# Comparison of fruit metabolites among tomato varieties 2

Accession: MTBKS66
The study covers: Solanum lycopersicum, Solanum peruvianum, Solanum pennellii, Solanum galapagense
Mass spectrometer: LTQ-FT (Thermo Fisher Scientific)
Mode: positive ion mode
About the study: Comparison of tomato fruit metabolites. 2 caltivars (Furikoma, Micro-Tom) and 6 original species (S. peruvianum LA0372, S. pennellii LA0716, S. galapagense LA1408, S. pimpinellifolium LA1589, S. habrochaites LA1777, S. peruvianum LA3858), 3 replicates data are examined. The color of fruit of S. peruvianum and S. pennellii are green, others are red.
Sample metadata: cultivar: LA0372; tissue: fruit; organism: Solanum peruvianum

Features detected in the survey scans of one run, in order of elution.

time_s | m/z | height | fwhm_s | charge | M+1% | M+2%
1069 | 1101.659 | 6.4e3 | 24 | - | - | -
1070 | 963.377 | 4.6e4 | 11 | 1 | 58 | -
1070 | 407.155 | 3.2e4 | 7 | - | - | -
1070 | 143.118 | 1.1e4 | 15 | - | - | -
1072 | 236.184 | 4.3e4 | 11 | - | - | -
1072 | 294.264 | 2.7e4 | 84 | - | - | -
1072 | 987.462 | 2.3e4 | 15 | 2 | 127 | -
1074 | 430.189 | 2.6e4 | 13 | - | - | -
1074 | 207.159 | 1.2e4 | 40 | - | - | -
1076 | 388.254 | 4.6e4 | 8 | - | - | -
1078 | 857.416 | 4.3e4 | 8 | - | - | -
1080 | 423.150 | 4.3e4 | 8 | - | - | -
1082 | 308.001 | 1.1e4 | 91 | - | - | -
1087 | 249.206 | 3.6e4 | 19 | - | - | -
1087 | 415.123 | 2.1e4 | 8 | - | - | -
1087 | 309.998 | 1.1e4 | 23 | - | - | -
1089 | 949.235 | 3.4e4 | 9 | 1 | 61 | -
1091 | 495.244 | 9.9e3 | 11 | - | - | -
1093 | 612.208 | 1.1e4 | 56 | - | - | -
1095 | 447.182 | 3.1e4 | 10 | - | - | -
1095 | 325.113 | 2.0e4 | 8 | - | - | -
1095 | 195.088 | 1.6e4 | 67 | - | - | -
1095 | 1033.507 | 1.5e4 | 10 | - | - | -
1095 | 380.036 | 7.2e3 | 50 | - | - | -
1097 | 1119.726 | 1.5e4 | 25 | - | - | -
1097 | 239.212 | 1.2e4 | 48 | - | - | -
1097 | 143.118 | 1.2e4 | 30 | - | - | -
1097 | 1124.684 | 7.7e3 | 8 | - | - | -
1099 | 492.187 | 2.7e4 | 6 | - | - | -
1099 | 469.354 | 2.5e4 | 72 | - | - | -
1099 | 810.397 | 2.1e4 | 35 | - | - | -
1099 | 569.786 | 1.9e4 | 12 | - | - | -
1101 | 324.207 | 1.0e4 | 10 | - | - | -
1103 | 404.156 | 4.8e4 | 8 | - | - | -
1103 | 249.206 | 3.4e4 | 63 | - | - | -
1105 | 636.297 | 2.6e4 | 8 | 2 | 43 | -
1105 | 430.190 | 1.8e4 | 12 | - | - | -
1107 | 378.041 | 1.5e4 | 14 | - | - | -
1111 | 235.178 | 2.6e4 | 22 | - | - | -
1111 | 379.032 | 6.2e3 | 14 | - | - | -
